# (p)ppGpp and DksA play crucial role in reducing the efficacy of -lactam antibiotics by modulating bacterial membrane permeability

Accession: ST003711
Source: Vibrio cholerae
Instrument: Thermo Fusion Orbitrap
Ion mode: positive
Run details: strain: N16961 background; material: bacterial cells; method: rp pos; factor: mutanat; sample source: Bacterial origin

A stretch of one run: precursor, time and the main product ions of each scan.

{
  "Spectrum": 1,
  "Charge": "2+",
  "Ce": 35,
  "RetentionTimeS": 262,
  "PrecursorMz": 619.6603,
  "masses": [83.472,97.029,138.055,173.092,200.933,216.987,222.916,249.049,296.954,321.687,329.016,347.026,426.993,427.993,448.975,516.230,627.266,665.039,767.175,812.332,813.337,855.062],
  "heights": [37,80,77,79,231,36,48,109,94,38,140,139,1000,47,217,44,56,36,35,285,89,35]
}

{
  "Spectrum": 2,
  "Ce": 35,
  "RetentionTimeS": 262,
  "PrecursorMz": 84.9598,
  "masses": [50.024,51.018,51.899,52.035,52.977,58.889,64.010,64.017,68.078,69.083,76.953,76.991,80.958],
  "heights": [562,521,508,528,598,567,616,574,590,638,1000,533,548]
}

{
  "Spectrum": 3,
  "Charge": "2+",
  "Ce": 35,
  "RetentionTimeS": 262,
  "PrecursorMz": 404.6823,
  "masses": [72.081,73.047,91.058,126.055,128.071,138.056,144.066,173.093,173.129,186.077,201.124,237.080,238.080,239.104,286.011,287.008,302.136,320.073,356.071,357.068,445.192,516.233],
  "heights": [99,309,246,260,246,1000,184,465,410,109,136,154,125,105,192,201,112,421,292,335,85,132]
}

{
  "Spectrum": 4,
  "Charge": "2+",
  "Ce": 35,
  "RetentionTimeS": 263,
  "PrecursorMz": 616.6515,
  "masses": [104.278,138.056,140.133,144.066,168.066,173.093,186.077,320.073,322.117,356.622,377.094,379.134,414.652,415.152,442.967,500.169,524.120,548.852,643.226,690.727,706.165,716.663],
  "heights": [59,441,55,96,104,79,86,276,98,67,64,172,1000,281,63,76,88,58,104,56,59,55]
}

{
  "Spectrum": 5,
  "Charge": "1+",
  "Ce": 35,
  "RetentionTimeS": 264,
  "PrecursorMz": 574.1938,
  "masses": [208.059,226.069,227.073,298.091,299.094],
  "heights": [42,135,45,1000,578]
}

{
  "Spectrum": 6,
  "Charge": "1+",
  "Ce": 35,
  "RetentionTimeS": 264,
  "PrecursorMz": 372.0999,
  "masses": [73.047,74.047,74.050,75.026,91.058,92.057,92.061,101.060,111.045,144.911,149.045,167.056,268.979,269.979,284.030,285.011,286.011,300.063,303.023,355.071,356.072],
  "heights": [1000,158,54,30,893,121,59,36,42,33,37,37,133,236,34,429,646,61,36,95,619]
}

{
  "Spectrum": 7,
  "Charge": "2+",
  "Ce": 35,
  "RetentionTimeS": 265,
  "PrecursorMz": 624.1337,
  "masses": [65.337,87.399,97.029,116.066,138.056,144.067,149.961,149.970,149.978,149.996,168.066,173.547,257.479,301.139,328.892,346.903,350.560,422.637,458.933,478.797,874.859,1027.751],
  "heights": [173,179,734,176,1000,202,194,194,224,221,337,397,168,172,254,187,167,180,204,176,201,206]
}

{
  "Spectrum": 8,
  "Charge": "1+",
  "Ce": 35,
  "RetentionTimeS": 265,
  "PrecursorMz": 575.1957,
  "masses": [120.005,124.026,138.055,147.038,190.888,191.850,208.059,226.069,227.073,256.292,269.882,279.760,298.091,299.094,300.095],
  "heights": [46,48,58,45,40,42,62,171,96,40,40,42,1000,630,588]
}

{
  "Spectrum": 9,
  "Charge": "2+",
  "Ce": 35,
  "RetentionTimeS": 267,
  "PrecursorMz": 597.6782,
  "masses": [97.029,126.056,128.071,138.055,144.066,168.066,173.093,186.077,239.104,284.125,302.136,329.135,333.178,373.173,395.678,396.180,405.011,445.194,462.221,516.232,605.280,606.282],
  "heights": [519,153,173,1000,217,219,550,258,152,57,311,78,94,79,620,177,98,127,127,287,373,80]
}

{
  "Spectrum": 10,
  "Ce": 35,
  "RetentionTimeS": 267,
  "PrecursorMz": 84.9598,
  "masses": [57.472,70.414,72.807,73.101],
  "heights": [937,878,911,1000]
}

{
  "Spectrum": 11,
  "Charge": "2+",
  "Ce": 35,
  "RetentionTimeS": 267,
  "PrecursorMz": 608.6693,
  "masses": [97.029,128.071,138.055,144.066,173.093,200.933,239.104,249.049,284.125,296.955,302.136,329.016,347.026,373.174,426.993,427.996,445.195,462.222,516.231,605.280,701.306,790.350],
  "heights": [52,96,124,38,261,253,81,126,57,72,206,141,170,60,1000,82,65,44,104,124,43,95]
}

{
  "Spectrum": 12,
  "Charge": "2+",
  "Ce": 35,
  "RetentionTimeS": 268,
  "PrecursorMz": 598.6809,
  "masses": [97.029,126.056,128.071,138.055,139.059,144.066,168.066,173.093,173.547,174.096,186.077,239.103,302.136,303.139,395.678,396.180,396.680,405.011,516.234,517.235,605.280,606.284],
  "heights": [464,198,199,1000,144,201,179,467,102,104,289,172,154,80,209,260,198,91,126,123,253,170]
}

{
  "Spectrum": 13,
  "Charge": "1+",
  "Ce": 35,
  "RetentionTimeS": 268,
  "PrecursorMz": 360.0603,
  "masses": [54.031,57.897,60.075,65.920,74.976,90.928,109.935,147.077,153.100,180.181,260.045,290.980],
  "heights": [643,685,573,587,687,692,657,888,606,745,1000,685]
}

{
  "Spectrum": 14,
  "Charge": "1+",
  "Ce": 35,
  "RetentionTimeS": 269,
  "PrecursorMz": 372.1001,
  "masses": [61.011,70.065,72.081,73.047,74.047,74.050,91.058,92.057,92.061,105.093,111.044,129.055,228.106,267.000,268.980,269.979,282.053,285.011,286.011,300.063,355.072,356.072],
  "heights": [49,49,55,1000,145,73,919,124,90,35,36,36,33,47,169,261,50,391,716,78,93,674]
}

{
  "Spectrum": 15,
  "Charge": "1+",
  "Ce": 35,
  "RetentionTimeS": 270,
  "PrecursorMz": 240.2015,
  "masses": [60.887,66.893,79.002,107.906,140.038,149.978,149.996,220.831,233.293],
  "heights": [1000,939,895,841,882,759,840,806,891]
}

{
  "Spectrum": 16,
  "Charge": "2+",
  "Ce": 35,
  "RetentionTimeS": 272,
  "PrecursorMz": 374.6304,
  "masses": [58.873,73.047,75.044,84.045,91.058,93.054,102.055,130.050,148.061,149.987,150.007,202.098,212.873,287.008,288.008,303.038,358.069,359.068,409.797,447.077,489.185,658.701],
  "heights": [201,614,218,717,777,207,277,281,247,254,255,636,221,351,649,204,1000,324,187,198,224,205]
}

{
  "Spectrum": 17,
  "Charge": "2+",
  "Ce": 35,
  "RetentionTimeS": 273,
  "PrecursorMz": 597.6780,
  "masses": [97.029,98.060,126.056,128.071,138.055,139.059,144.066,168.066,173.093,186.077,239.104,302.136,329.135,373.173,395.678,396.179,445.195,462.222,516.233,517.236,605.280,606.284],
  "heights": [548,68,126,148,1000,61,169,193,561,218,135,271,71,108,513,102,115,158,284,62,351,59]
}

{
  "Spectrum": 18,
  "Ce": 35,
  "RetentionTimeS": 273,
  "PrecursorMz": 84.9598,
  "masses": [50.122,52.169,60.052,60.493,77.994],
  "heights": [917,950,910,1000,895]
}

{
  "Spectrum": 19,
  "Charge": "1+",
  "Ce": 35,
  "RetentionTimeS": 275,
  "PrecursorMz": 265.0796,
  "masses": [57.987,73.026,122.141,149.032,265.080],
  "heights": [661,580,613,657,1000]
}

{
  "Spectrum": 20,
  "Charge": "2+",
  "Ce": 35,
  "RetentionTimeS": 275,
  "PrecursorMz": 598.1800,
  "masses": [97.029,126.055,128.071,138.056,139.059,144.066,168.066,173.093,186.077,239.103,284.125,302.136,373.173,395.678,396.180,405.011,445.192,462.222,516.231,517.235,605.279,606.282],
  "heights": [549,160,169,1000,136,191,226,494,130,151,102,227,89,349,360,129,85,109,198,81,296,113]
}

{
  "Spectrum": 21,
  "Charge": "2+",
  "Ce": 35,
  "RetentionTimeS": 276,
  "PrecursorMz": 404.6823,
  "masses": [73.047,84.045,96.045,126.056,128.071,138.055,139.059,144.066,168.066,173.093,173.531,173.550,186.077,239.104,302.136,333.178,356.071,357.068,445.195,462.223,516.231,605.280],
  "heights": [92,147,88,261,318,1000,64,167,148,481,72,81,85,129,164,59,99,109,80,81,204,135]
}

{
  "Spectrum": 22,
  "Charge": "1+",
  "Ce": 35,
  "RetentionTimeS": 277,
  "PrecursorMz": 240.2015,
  "masses": [52.066,57.873,58.742,59.029,59.682,59.754,59.795,60.184,63.697,64.220,75.209,77.063,85.375,113.328,173.536,177.388],
  "heights": [250,227,252,255,239,228,238,256,259,280,237,276,241,241,1000,342]
}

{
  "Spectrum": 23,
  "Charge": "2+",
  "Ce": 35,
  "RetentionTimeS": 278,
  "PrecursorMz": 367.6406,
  "masses": [83.061,84.045,84.676,86.035,102.055,108.561,114.030,130.050,148.061,168.066,181.821,214.072,216.114,236.078,317.360,329.137,335.060,345.157,347.148,362.185,463.812,474.199],
  "heights": [73,490,63,58,219,122,93,320,195,173,61,174,1000,78,63,67,62,130,70,59,70,65]
}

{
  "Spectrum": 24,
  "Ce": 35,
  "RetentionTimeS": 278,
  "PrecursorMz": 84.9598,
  "masses": [63.834,72.674,76.707,77.815,83.078],
  "heights": [820,848,787,740,1000]
}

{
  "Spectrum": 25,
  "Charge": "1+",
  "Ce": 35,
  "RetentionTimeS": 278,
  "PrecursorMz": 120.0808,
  "masses": [65.248,77.933,81.258,90.396,93.318,105.658],
  "heights": [923,1000,981,919,899,980]
}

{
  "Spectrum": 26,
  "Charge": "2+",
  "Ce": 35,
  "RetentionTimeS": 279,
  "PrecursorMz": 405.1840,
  "masses": [73.047,84.045,96.045,97.029,98.060,126.055,128.071,138.055,139.059,144.066,168.066,173.093,173.536,186.076,239.103,287.008,302.136,357.068,373.173,445.194,516.232,605.278],
  "heights": [128,152,84,71,69,279,346,1000,82,213,128,596,80,122,122,114,137,212,76,81,183,113]
}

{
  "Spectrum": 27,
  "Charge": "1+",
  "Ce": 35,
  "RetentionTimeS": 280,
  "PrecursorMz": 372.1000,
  "masses": [61.011,73.047,74.047,74.050,75.026,91.058,92.057,92.061,111.045,129.055,167.056,211.941,268.000,268.978,269.979,285.011,286.011,300.064,303.022,331.301,355.071,356.072],
  "heights": [44,1000,179,63,40,953,165,99,53,46,52,38,45,170,224,423,722,82,38,41,139,803]
}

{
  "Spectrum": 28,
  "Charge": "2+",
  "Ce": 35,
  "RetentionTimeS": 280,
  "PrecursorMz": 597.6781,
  "masses": [96.045,97.029,117.247,126.055,128.071,138.055,139.059,144.066,168.066,173.093,173.536,186.076,225.418,239.104,302.137,373.174,395.678,396.179,445.195,462.222,516.232,605.278],
  "heights": [77,449,57,110,187,1000,57,160,245,498,91,203,54,131,296,118,547,203,151,150,272,290]
}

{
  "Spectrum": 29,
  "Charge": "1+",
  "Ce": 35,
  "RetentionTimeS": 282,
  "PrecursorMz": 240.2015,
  "masses": [50.415,55.329,80.320,93.275,168.667,179.967,213.420,240.202],
  "heights": [705,583,625,588,601,673,681,1000]
}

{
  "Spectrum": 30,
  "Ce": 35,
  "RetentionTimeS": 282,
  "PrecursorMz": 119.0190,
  "masses": [60.042,63.008,91.055,105.004],
  "heights": [452,761,1000,730]
}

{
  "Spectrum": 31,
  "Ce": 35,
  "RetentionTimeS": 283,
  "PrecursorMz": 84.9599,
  "masses": [50.152,54.742,56.068,61.179,62.600,67.674,70.840,71.093,77.009],
  "heights": [1000,880,868,801,781,755,899,887,777]
}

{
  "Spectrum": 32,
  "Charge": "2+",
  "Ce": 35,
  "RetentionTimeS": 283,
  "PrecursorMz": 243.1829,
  "masses": [57.070,62.060,67.054,81.070,84.081,85.065,95.086,99.044,102.092,103.095,123.117,145.050,164.610,173.123,193.139,193.641,202.108,215.153,243.184,302.197,324.218,345.239],
  "heights": [185,142,98,246,183,203,105,61,1000,62,359,269,65,89,871,164,516,108,455,126,70,256]
}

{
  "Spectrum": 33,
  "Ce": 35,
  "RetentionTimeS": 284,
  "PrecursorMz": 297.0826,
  "masses": [73.047,73.049,82.088,91.058,101.137,149.967,149.983,150.002,225.043,267.000,281.052,283.032],
  "heights": [1000,195,301,620,221,242,211,255,234,890,850,879]
}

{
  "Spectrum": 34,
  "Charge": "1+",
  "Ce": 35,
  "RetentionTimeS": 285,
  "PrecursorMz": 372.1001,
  "masses": [62.990,73.047,74.047,74.050,91.058,92.057,92.061,186.196,267.001,268.001,268.979,269.979,269.994,285.011,286.011,300.063,355.071,356.072],
  "heights": [34,1000,126,72,904,120,82,30,38,50,182,283,43,391,576,67,76,721]
}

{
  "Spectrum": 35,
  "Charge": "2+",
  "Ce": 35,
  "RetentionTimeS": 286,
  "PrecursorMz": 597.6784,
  "masses": [97.029,113.490,126.055,128.071,138.055,139.059,144.066,168.066,173.093,186.077,239.103,302.136,333.179,395.679,396.180,405.009,462.221,516.232,605.279,606.282,885.283,1051.317],
  "heights": [608,83,128,166,1000,118,207,259,550,143,237,273,105,564,168,113,119,191,334,115,95,86]
}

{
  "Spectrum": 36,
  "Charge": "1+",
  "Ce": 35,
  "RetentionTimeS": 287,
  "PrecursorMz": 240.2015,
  "masses": [63.885,67.990,78.972,84.081,230.147],
  "heights": [1000,736,810,989,829]
}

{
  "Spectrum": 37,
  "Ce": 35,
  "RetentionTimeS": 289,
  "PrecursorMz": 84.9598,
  "masses": [51.277,51.721,70.402,77.744],
  "heights": [969,790,1000,862]
}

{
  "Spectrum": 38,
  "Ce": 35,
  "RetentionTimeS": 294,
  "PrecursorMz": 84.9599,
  "masses": [55.422,58.714,59.074,59.801,64.709,66.830,69.628,83.300],
  "heights": [983,993,857,1000,995,923,831,881]
}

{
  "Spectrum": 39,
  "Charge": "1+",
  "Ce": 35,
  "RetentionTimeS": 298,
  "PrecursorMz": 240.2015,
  "masses": [60.030,69.928,109.962,116.079,131.854],
  "heights": [917,888,1000,903,818]
}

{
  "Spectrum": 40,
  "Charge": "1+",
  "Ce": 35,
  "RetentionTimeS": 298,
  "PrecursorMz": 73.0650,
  "masses": [50.685,50.752,52.589,55.055,55.638,62.024,66.881,73.065],
  "heights": [407,420,434,987,413,444,676,1000]
}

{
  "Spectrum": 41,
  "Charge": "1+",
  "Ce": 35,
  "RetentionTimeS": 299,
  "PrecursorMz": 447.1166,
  "masses": [73.047,74.046,75.044,91.058,92.057,92.061,93.054,149.045,151.042,167.056,168.055,169.053,225.043,227.040,326.985,341.020,343.016,344.996,359.030,360.030,361.027,431.088],
  "heights": [911,84,87,678,58,49,92,330,72,268,47,89,149,91,77,45,161,96,218,245,1000,207]
}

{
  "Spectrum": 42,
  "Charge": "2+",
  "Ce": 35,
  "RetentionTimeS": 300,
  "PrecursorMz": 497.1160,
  "masses": [63.980,77.299,84.045,104.815,104.929,130.050,136.062,159.059,173.536,177.033,184.096,261.127,283.603,293.100,348.071,428.039,437.154,438.158,464.132,548.187,566.197,567.197],
  "heights": [38,38,44,42,39,40,1000,53,70,141,49,63,75,106,249,444,287,56,38,39,262,58]
}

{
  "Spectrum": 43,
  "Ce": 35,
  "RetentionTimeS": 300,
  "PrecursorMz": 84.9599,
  "masses": [51.699,64.417,66.402,80.781,81.156],
  "heights": [981,836,851,1000,758]
}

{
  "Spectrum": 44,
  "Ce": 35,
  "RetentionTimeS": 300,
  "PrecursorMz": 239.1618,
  "masses": [60.092,63.894,81.070,101.985,120.082,239.163],
  "heights": [265,234,257,275,276,1000]
}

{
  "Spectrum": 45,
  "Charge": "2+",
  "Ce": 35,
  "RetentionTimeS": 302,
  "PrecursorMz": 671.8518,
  "masses": [58.625,65.260,69.779,72.081,86.097,93.571,107.026,108.494,112.281,113.668,118.577,120.478,129.075,142.615,185.165,213.160,469.870,619.331,647.072,659.620,671.854,742.380],
  "heights": [346,363,356,457,1000,339,336,344,374,365,397,373,334,350,603,467,365,603,334,388,921,375]
}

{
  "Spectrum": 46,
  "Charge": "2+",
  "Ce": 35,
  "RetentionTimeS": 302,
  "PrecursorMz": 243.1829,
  "masses": [62.060,81.070,84.081,95.086,102.092,103.095,123.117,128.107,243.184,302.197,303.201,424.307],
  "heights": [128,170,95,33,1000,34,272,36,359,315,51,62]
}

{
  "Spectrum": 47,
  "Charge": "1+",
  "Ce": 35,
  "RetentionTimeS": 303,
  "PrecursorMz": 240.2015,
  "masses": [51.994,63.079,70.103,120.919,189.000,240.203],
  "heights": [593,666,630,563,636,1000]
}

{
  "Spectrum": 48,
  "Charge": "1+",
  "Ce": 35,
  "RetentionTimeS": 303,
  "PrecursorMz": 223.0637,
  "masses": [63.971,67.054,73.047,102.012,123.126,149.024,190.168,209.013,223.065],
  "heights": [140,160,185,151,134,302,163,1000,245]
}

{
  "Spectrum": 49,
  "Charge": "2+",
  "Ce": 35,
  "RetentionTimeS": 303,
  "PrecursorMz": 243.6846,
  "masses": [62.060,81.070,84.045,84.081,86.097,102.092,103.095,123.117,128.107,243.686,302.197,303.201,424.308],
  "heights": [147,217,40,110,51,1000,58,243,41,134,302,71,60]
}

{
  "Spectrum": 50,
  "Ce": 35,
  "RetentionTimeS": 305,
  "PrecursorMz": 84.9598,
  "masses": [50.918,52.937,63.026,65.949],
  "heights": [821,929,1000,814]
}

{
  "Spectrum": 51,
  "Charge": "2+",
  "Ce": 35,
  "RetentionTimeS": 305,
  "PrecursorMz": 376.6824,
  "masses": [72.081,76.040,84.045,84.081,87.056,88.040,102.055,120.081,129.103,173.536,185.056,216.098,266.921,311.088,329.646,338.160,359.052,359.172,359.657,360.158,408.227,509.274],
  "heights": [176,751,573,742,475,209,325,1000,875,580,196,190,156,169,163,317,159,201,717,162,239,456]
}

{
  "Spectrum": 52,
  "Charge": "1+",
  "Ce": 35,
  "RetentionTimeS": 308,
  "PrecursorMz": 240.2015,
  "masses": [73.911,96.903,141.176,204.866,240.202],
  "heights": [744,641,648,757,1000]
}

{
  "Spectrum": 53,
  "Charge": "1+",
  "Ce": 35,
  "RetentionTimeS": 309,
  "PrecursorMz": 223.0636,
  "masses": [50.015,50.072,73.047,88.949,136.112,149.024,209.013,223.065],
  "heights": [97,109,234,99,127,359,1000,212]
}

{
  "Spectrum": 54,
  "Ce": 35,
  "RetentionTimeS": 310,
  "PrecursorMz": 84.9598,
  "masses": [54.167,56.489,60.363,66.198,80.710,81.016],
  "heights": [1000,993,896,969,830,947]
}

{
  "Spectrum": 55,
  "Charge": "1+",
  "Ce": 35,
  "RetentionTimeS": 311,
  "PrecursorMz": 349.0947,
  "masses": [66.980,71.086,74.097,85.060,128.878,149.978,149.995,150.003,156.077,174.039,193.969,264.975],
  "heights": [426,516,435,468,489,546,565,444,465,1000,565,555]
}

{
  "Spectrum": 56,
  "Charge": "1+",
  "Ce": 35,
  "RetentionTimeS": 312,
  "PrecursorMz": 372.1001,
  "masses": [61.011,73.047,74.047,74.050,84.925,91.058,92.057,92.061,101.060,125.930,138.055,186.076,244.310,268.000,268.980,269.979,274.290,285.011,286.011,300.064,355.071,356.072],
  "heights": [51,1000,179,119,39,933,104,88,47,37,42,39,37,39,214,209,36,400,619,60,101,655]
}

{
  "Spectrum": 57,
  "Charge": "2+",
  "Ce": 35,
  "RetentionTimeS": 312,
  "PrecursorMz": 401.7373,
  "masses": [58.751,70.066,71.069,72.081,74.060,78.378,83.777,129.103,130.087,147.113,169.134,183.325,198.044,199.108,216.852,351.215,351.716,401.738,487.322,505.300,604.368,620.514],
  "heights": [181,1000,188,343,533,184,182,261,241,262,287,181,192,295,187,604,291,482,183,246,318,185]
}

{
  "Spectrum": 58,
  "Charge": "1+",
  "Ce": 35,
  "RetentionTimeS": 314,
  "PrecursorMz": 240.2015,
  "masses": [50.970,93.861,94.126,110.859,194.244,224.998,240.202],
  "heights": [612,670,641,738,636,836,1000]
}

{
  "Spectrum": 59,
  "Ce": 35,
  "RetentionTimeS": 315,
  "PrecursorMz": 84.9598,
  "masses": [53.131,54.092,63.929,69.593,70.419],
  "heights": [995,983,839,812,1000]
}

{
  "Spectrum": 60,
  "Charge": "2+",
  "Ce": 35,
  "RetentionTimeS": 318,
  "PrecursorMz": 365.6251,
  "masses": [84.045,102.055,120.045,130.050,148.040,148.061,163.056,168.066,178.073,179.076,196.061,201.124,214.072,297.110,343.117,454.150,471.177],
  "heights": [418,201,112,372,59,139,89,122,1000,52,39,43,76,104,39,58,41]
}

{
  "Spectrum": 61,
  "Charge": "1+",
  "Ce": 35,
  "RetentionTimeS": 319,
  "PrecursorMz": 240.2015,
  "masses": [58.281,60.871,61.699,63.849,75.492,89.277,112.109,173.547,223.013,240.202],
  "heights": [261,282,333,296,253,287,310,1000,317,471]
}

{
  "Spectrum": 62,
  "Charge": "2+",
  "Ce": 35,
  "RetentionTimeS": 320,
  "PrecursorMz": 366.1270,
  "masses": [84.045,102.055,110.072,120.045,130.050,148.040,148.061,149.994,163.056,168.066,172.975,178.073,196.877,212.589,214.071,222.816,297.111,311.678,394.079,454.150,542.747,583.193],
  "heights": [430,229,47,112,355,47,120,53,72,122,40,1000,39,41,53,41,91,42,37,62,41,43]
}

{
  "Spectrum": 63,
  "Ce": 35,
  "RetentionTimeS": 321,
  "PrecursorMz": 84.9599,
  "masses": [58.940,63.910,75.964,81.875],
  "heights": [935,922,1000,785]
}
